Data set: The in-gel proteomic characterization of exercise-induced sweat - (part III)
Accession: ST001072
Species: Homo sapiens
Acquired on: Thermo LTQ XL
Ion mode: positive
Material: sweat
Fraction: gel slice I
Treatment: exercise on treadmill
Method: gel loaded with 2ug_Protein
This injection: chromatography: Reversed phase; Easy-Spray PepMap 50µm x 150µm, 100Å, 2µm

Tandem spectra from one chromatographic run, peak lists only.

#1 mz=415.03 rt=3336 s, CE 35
strong (>30%): 327.00
medium (5-30%): 397.08 396.15 344.83
weak (<5%): 399.20

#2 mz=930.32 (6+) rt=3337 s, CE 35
strong (>30%): 1297.41 1017.11 999.94 912.67 911.91 903.37 858.80 815.69 758.01
medium (5-30%): 1101.74 907.36 870.75 850.20 649.64

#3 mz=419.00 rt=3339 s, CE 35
strong (>30%): 401.06 330.09
medium (5-30%): 403.19 400.22 399.46 378.01 375.35 374.66 359.25 331.19 329.19 328.16 325.04 324.00

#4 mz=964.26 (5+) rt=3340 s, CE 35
strong (>30%): 1204.73 1204.10 1171.01 1152.22 1099.30 1050.50 993.43 945.61 943.94 909.98 903.92 903.25
medium (5-30%): 1164.75 1133.51

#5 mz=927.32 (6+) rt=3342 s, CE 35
strong (>30%): 1201.16 1198.91 1179.63 1154.80 1052.57 1008.85 909.73 904.78 903.81 887.35 881.87 813.24
medium (5-30%): 908.76 882.48

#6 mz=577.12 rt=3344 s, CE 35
strong (>30%): 559.24 558.46 518.14 463.08 221.19
medium (5-30%): 557.44 541.23 532.55 483.06 441.05 415.19 355.22 327.44 281.18

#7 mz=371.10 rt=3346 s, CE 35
strong (>30%): 355.09 353.23
medium (5-30%): 352.40 335.25 329.88 325.24 283.16 282.15
weak (<5%): 370.88 281.20 276.87 146.94 129.03

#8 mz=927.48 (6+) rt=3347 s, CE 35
strong (>30%): 1201.29 1182.18 1179.85 1129.58 973.34 968.49 957.10 914.33 911.09 908.95 882.05 858.61 812.98 779.82

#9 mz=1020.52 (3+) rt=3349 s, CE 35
strong (>30%): 1307.80 1268.79 1255.17 1147.49 1130.42 1064.26 1055.22 1002.21 998.76 973.89 954.52 932.47 879.02 654.58

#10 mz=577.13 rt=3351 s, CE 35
strong (>30%): 559.19 558.38 281.09 221.09
medium (5-30%): 557.21 541.30 533.01 517.95 516.89 483.18 463.25 415.23 355.23 267.08

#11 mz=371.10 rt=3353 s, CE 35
strong (>30%): 355.09 353.20
medium (5-30%): 352.26 335.08 330.07 282.07 258.80
weak (<5%): 283.21 240.82 147.05 129.08

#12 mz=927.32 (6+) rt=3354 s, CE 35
strong (>30%): 1201.48 1197.41 1182.33 1158.01 973.05 900.40 882.40 875.43 858.82
medium (5-30%): 1062.13 990.81 903.74 780.42 379.98

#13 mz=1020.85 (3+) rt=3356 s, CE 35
strong (>30%): 1494.89 1148.82 1007.66 993.59 983.64
medium (5-30%): 1496.08 1345.06 1342.75 1341.95 1095.91 1002.42 975.25 914.88 907.22

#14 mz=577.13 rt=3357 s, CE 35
strong (>30%): 559.28 558.44 221.21
medium (5-30%): 557.34 541.37 530.62 518.08 517.27 513.02 489.08 463.03 415.16 355.14 281.05

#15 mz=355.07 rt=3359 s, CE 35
strong (>30%): 267.05
medium (5-30%): 285.04
weak (<5%): 339.05 337.15

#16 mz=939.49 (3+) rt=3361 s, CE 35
strong (>30%): 1452.04 1237.27 1229.47 1218.69 1168.75 1162.81 1091.14 1085.53 1070.49 921.82 921.02 893.15 535.51
medium (5-30%): 1007.04

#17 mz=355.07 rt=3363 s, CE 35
strong (>30%): 266.99
medium (5-30%): 284.94
weak (<5%): 339.10 337.14

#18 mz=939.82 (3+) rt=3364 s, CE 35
strong (>30%): 1465.05 1452.00 1352.91 1237.97 1236.70 1218.64 1089.51 1074.53 922.14 921.23 919.56 893.64 669.39 667.98

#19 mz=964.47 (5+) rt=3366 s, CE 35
strong (>30%): 1204.55 1203.87 1152.45 1147.77 950.18 925.90 923.78 903.64 850.13
medium (5-30%): 1516.73 1149.91 1078.98 1054.61 929.21

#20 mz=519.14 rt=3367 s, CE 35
strong (>30%): 503.17 501.10 477.99 281.15
medium (5-30%): 500.15 498.90 483.06 475.23 473.42 472.38 460.02 459.32 425.06 405.08

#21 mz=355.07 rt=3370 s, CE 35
strong (>30%): 267.01
medium (5-30%): 284.85
weak (<5%): 339.08

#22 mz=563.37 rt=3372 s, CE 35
strong (>30%): 545.14 475.13
medium (5-30%): 546.21 543.14 526.92 517.45 505.50 504.49 503.78 487.43 469.05 449.11 401.16 341.07

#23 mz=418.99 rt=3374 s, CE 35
strong (>30%): 401.08 400.29
medium (5-30%): 418.85 403.11 399.09 383.01 377.75 376.63 359.10 330.05 329.02 328.01 325.12 324.28

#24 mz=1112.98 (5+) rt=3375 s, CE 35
strong (>30%): 1437.73 1423.18 1389.02 1321.40 1283.29 1253.15 1234.96 1171.47 1163.61 1094.19 1079.90 1075.61 1060.65 959.04

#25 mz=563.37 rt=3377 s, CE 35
strong (>30%): 545.06 505.38
medium (5-30%): 546.08 526.99 516.99 503.95 475.02 469.08 449.28 426.91 401.19 389.40 341.12 331.20

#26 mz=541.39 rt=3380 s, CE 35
strong (>30%): 524.08 523.14
medium (5-30%): 522.44 521.46 505.25 499.83 497.52 495.17 482.03 480.92 427.15 426.38 405.11 290.73

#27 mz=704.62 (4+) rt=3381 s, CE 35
strong (>30%): 960.46 890.93 873.99 824.84 768.17 732.66 687.12 677.04 668.04 641.68 584.93 526.38
medium (5-30%): 909.81 611.19

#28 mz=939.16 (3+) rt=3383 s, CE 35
strong (>30%): 1452.17 1335.72 1237.48 1236.59 1168.70 1123.72 1006.63 927.46 921.35 913.72 881.05 803.26 676.96
medium (5-30%): 915.84

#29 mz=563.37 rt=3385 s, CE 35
strong (>30%): 544.80 505.46 503.80 487.25 475.15 449.19 447.20 371.40
medium (5-30%): 545.60 543.06 521.24 518.79 429.42 401.02

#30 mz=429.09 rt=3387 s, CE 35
strong (>30%): 341.07
medium (5-30%): 411.12 358.82
weak (<5%): 410.17 357.85 319.03

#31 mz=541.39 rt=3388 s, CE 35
strong (>30%): 523.35 522.61
medium (5-30%): 521.03 505.48 499.98 483.33 481.98 481.22 447.16 427.02 349.14 290.89 233.11 175.03

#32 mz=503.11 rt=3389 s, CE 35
strong (>30%): 281.06
medium (5-30%): 485.17 484.43 462.08 415.19 341.06 298.60 221.04
weak (<5%): 467.04 443.25 388.85

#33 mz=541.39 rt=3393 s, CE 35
strong (>30%): 524.23 523.20 522.46 481.95 291.10 233.24 174.96
medium (5-30%): 497.37 495.28 483.17 447.13 426.99 349.02 232.57

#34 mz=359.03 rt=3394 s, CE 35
strong (>30%): 340.98
medium (5-30%): 358.66 327.08 271.06 270.10 269.14 268.13
weak (<5%): 342.93 342.28 339.10 323.11 265.01

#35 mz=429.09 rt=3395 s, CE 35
strong (>30%): 341.05
medium (5-30%): 411.15 358.56 319.05

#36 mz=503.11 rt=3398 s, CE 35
strong (>30%): 281.13
medium (5-30%): 485.10 484.23 415.07 389.22 340.97 298.92 265.08 221.13
weak (<5%): 467.16 459.13 409.06 298.15

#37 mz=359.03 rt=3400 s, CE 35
strong (>30%): 341.08
medium (5-30%): 326.99 271.03 270.03 269.01
weak (<5%): 358.87 343.03 342.09 339.18 317.22 289.11 288.07 268.12

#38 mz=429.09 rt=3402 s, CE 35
strong (>30%): 341.04
medium (5-30%): 411.15 358.64
weak (<5%): 319.09

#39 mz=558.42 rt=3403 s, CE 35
strong (>30%): 541.30
medium (5-30%): 540.00 498.90 348.73 291.07 233.01
weak (<5%): 549.30 516.80 499.91 465.19 444.96

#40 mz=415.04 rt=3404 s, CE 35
strong (>30%): 326.93
medium (5-30%): 397.06 344.73
weak (<5%): 396.10

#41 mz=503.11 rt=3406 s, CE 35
strong (>30%): 281.14
medium (5-30%): 485.07 484.30 443.23 415.12 408.93 341.12 298.66 221.08
weak (<5%): 482.88 462.00

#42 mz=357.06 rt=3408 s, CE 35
strong (>30%): 341.19
medium (5-30%): 340.35 327.08 318.03 271.02 270.11 269.11 268.00
weak (<5%): 342.94 342.15 339.16 315.17 288.07 287.05

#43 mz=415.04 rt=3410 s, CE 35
strong (>30%): 327.01
medium (5-30%): 397.12 396.29 344.91
weak (<5%): 399.29

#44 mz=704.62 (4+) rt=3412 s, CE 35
strong (>30%): 890.66 874.21 857.52 824.69 768.12 732.65 687.02 685.88 676.89 669.07 645.13 591.20 590.39 585.01

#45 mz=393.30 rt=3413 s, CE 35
strong (>30%): 375.02
medium (5-30%): 375.95 374.28 372.74 356.85 352.02 349.04 334.98 333.03 323.26 300.09 299.06 281.17 279.17

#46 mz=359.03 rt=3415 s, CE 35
strong (>30%): 341.02 270.06
medium (5-30%): 358.68 343.02 340.34 327.12 317.27 287.30 271.09 269.08 268.07 264.90
weak (<5%): 342.02 318.04

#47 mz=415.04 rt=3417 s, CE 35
strong (>30%): 327.01
medium (5-30%): 397.00 396.12 344.97
weak (<5%): 399.13 344.26 301.08

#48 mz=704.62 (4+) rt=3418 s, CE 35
strong (>30%): 874.37 825.20 824.59 768.31 732.93 676.95
medium (5-30%): 687.47 686.37 677.60 660.98 641.69 585.54 584.85 535.47

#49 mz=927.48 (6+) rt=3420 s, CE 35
strong (>30%): 1220.37 1201.18 1157.75 1139.28 1129.81 1034.01 996.95 909.91 908.87 903.68 894.64 882.57 868.06 758.65

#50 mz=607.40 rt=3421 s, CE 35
strong (>30%): 589.08 548.09 492.80
medium (5-30%): 590.22 588.36 587.08 571.11 563.13 560.95 558.63 546.42 531.56 513.98 471.03

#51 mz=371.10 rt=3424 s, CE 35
strong (>30%): 355.13
medium (5-30%): 353.15 352.35 329.96 282.25 259.17 147.02 128.98
weak (<5%): 329.26 283.18 240.15

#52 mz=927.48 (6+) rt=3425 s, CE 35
strong (>30%): 1201.20 1179.54 1138.33 1130.23 1055.61 968.48 962.51 911.11 910.20 904.99 903.86 883.01 813.06 758.64

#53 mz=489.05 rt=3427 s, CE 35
strong (>30%): 401.10
medium (5-30%): 471.12 470.38 429.51
weak (<5%): 488.87 453.06 452.12 447.96 445.22 444.47 430.25 395.52 375.11 352.97

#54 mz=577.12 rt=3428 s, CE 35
strong (>30%): 559.12 558.18 517.70 463.17 415.16 355.07
medium (5-30%): 556.97 540.81 533.24 487.43 483.12 429.43 281.18 221.13

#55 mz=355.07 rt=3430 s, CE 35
strong (>30%): 267.01
medium (5-30%): 284.89
weak (<5%): 339.18 337.13

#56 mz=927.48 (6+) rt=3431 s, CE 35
strong (>30%): 1182.17 1157.70 1071.82 1047.83 993.13 968.19 915.89 909.07 890.57 867.80 861.53 827.99 813.23 791.07

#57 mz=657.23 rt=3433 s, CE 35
strong (>30%): 639.32 638.46 597.23 562.89 542.98 520.72 366.17 274.21 203.96
medium (5-30%): 620.68 601.06 598.15 524.90 391.04

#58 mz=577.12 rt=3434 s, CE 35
strong (>30%): 559.21 558.44 518.01 517.27 489.06 487.40 482.70 441.14 429.40 415.20 355.12 281.24
medium (5-30%): 463.08 220.92

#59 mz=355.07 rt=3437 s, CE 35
strong (>30%): 267.01
medium (5-30%): 284.99
weak (<5%): 339.22

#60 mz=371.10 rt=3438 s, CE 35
strong (>30%): 355.13
medium (5-30%): 353.12 330.11 282.23 281.11 146.94
weak (<5%): 352.27 283.29 277.13 259.18 128.99

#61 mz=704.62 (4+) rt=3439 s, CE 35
strong (>30%): 874.30 824.74 768.23 732.84 686.19 642.08 584.91
medium (5-30%): 960.55 683.24 667.95 632.34 618.92 568.48 535.59

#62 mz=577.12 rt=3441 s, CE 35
strong (>30%): 559.26 558.54 517.99 487.61 429.23 415.19 355.15 281.09 221.11
medium (5-30%): 557.19 489.17 483.12 445.07 371.39

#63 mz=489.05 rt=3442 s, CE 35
strong (>30%): 401.15
medium (5-30%): 471.25 470.48 453.11 430.15 429.17
weak (<5%): 477.93 468.91 460.36 443.02 418.15 394.95 375.38 374.61

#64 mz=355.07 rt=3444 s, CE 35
strong (>30%): 266.98
medium (5-30%): 284.90
weak (<5%): 339.20

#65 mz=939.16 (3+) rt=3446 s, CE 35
strong (>30%): 1581.19 1452.34 1451.68 1352.79 1335.74 1237.86 1236.63 1171.08 1168.77 893.65 676.99
medium (5-30%): 1281.80 1169.84 765.56

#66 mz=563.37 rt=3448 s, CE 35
strong (>30%): 545.21 505.52 504.00 487.56 474.96 448.65 429.40 371.32 331.34
medium (5-30%): 488.71 445.27 401.03 313.27 273.24

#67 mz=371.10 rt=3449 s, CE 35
strong (>30%): 355.11
medium (5-30%): 353.27 352.64 330.10 283.22
weak (<5%): 325.20 282.23 281.10 258.94 146.97 129.03

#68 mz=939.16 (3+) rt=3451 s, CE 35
strong (>30%): 1451.95 1285.86 1281.70 1237.87 1236.89 1170.86 1169.64 1125.49 1075.44 982.96 893.40 765.44 669.45 535.66

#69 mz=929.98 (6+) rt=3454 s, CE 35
strong (>30%): 1196.44 1183.98 1182.19 1179.54 1138.71 1061.28 960.78 911.84 907.57 897.75 895.32 858.30 758.60 717.56

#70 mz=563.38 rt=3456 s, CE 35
strong (>30%): 545.37 505.41 487.41 475.09 447.45 429.47
medium (5-30%): 544.63 506.57 503.99 387.34 371.42 341.20 331.33 313.27

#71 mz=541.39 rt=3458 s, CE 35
strong (>30%): 524.21 523.33 522.57 505.14 497.35 426.93 290.72 233.01 174.91
medium (5-30%): 499.81 481.83 407.02 389.06 349.00

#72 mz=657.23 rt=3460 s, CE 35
strong (>30%): 639.39 638.46 542.87 366.15 204.13
medium (5-30%): 644.37 619.98 613.30 612.25 611.07 597.26 563.00 292.29 274.13

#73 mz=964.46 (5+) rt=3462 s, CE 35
strong (>30%): 1204.59 1203.95 1152.16 903.23
medium (5-30%): 1241.80 1162.11 1148.05 945.91 934.95 932.08 922.42 921.57 915.39 906.52

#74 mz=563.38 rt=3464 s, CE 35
strong (>30%): 545.49 544.77 505.41 487.37 475.17 429.44 371.44
medium (5-30%): 527.06 506.54 488.40 389.49 387.40 331.40 329.31

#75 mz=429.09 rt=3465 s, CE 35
strong (>30%): 341.14
medium (5-30%): 411.10 358.88
weak (<5%): 357.94 318.97

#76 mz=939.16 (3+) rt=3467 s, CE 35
strong (>30%): 1451.88 1364.75 1352.80 1237.72 1236.72 1170.83 1168.77 1091.07 1006.65 906.16 893.57 669.48 668.20 585.10

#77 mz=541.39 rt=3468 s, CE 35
strong (>30%): 523.09 175.07
medium (5-30%): 524.21 521.23 505.09 497.46 482.12 464.60 428.16 426.99 291.26 290.64 251.18 233.18

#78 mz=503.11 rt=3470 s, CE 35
strong (>30%): 281.09
medium (5-30%): 486.32 485.30 484.58 415.08 341.12 298.80 221.10
weak (<5%): 466.86 265.00

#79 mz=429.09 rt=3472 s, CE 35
strong (>30%): 341.05
medium (5-30%): 358.66 319.00
weak (<5%): 411.33 410.35

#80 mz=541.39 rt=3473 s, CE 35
strong (>30%): 524.05 523.21 522.48 290.92 233.08 175.08
medium (5-30%): 506.27 505.34 497.50 495.28 482.25 477.55 426.89 349.24

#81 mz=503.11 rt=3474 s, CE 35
strong (>30%): 281.05
medium (5-30%): 486.32 485.28 484.29 466.38 415.21 341.19 299.02 298.25 221.09
weak (<5%): 467.42 414.55 395.12 265.16

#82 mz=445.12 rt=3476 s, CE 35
strong (>30%): 429.02
medium (5-30%): 427.29 426.57 409.29 341.11
weak (<5%): 399.27 389.29 358.63

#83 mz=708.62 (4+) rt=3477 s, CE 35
strong (>30%): 968.36 882.27 881.35 832.73 776.49 775.53 740.79 739.79 691.63 690.18 677.07 668.12 641.49 584.93

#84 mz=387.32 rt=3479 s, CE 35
strong (>30%): 369.31
medium (5-30%): 351.45
weak (<5%): 115.08

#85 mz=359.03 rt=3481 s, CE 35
strong (>30%): 340.99
medium (5-30%): 327.17 270.01 269.07
weak (<5%): 342.15 323.34 313.31 286.88 271.11 268.13

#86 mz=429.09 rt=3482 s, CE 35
strong (>30%): 370.37 340.98
medium (5-30%): 411.26 410.37 358.69 352.32
weak (<5%): 318.97 158.08

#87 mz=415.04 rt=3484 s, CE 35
strong (>30%): 326.98
medium (5-30%): 399.22 397.22 396.29 344.96 344.20

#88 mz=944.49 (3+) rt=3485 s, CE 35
strong (>30%): 923.79
medium (5-30%): 1452.80 1451.78 1352.75 1168.81 1133.72 1091.29 1083.13 1081.51 1069.50 909.78 717.43 585.09 526.39

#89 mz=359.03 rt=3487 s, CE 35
strong (>30%): 341.13 340.35
medium (5-30%): 343.03 342.24 327.10 323.34 315.28 313.32 297.01 287.07 270.99 270.07 269.16 268.03

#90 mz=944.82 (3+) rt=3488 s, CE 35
strong (>30%): 923.85 923.21
medium (5-30%): 1451.88 1352.76 1281.83 1245.63 1169.73 1091.88 1090.98 927.22 926.22 917.57 909.31 809.46

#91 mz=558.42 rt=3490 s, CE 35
strong (>30%): 541.50 540.62 529.31 528.32
medium (5-30%): 539.66 531.63 530.26 522.54 513.56 502.23 499.33 406.36 348.39 291.03
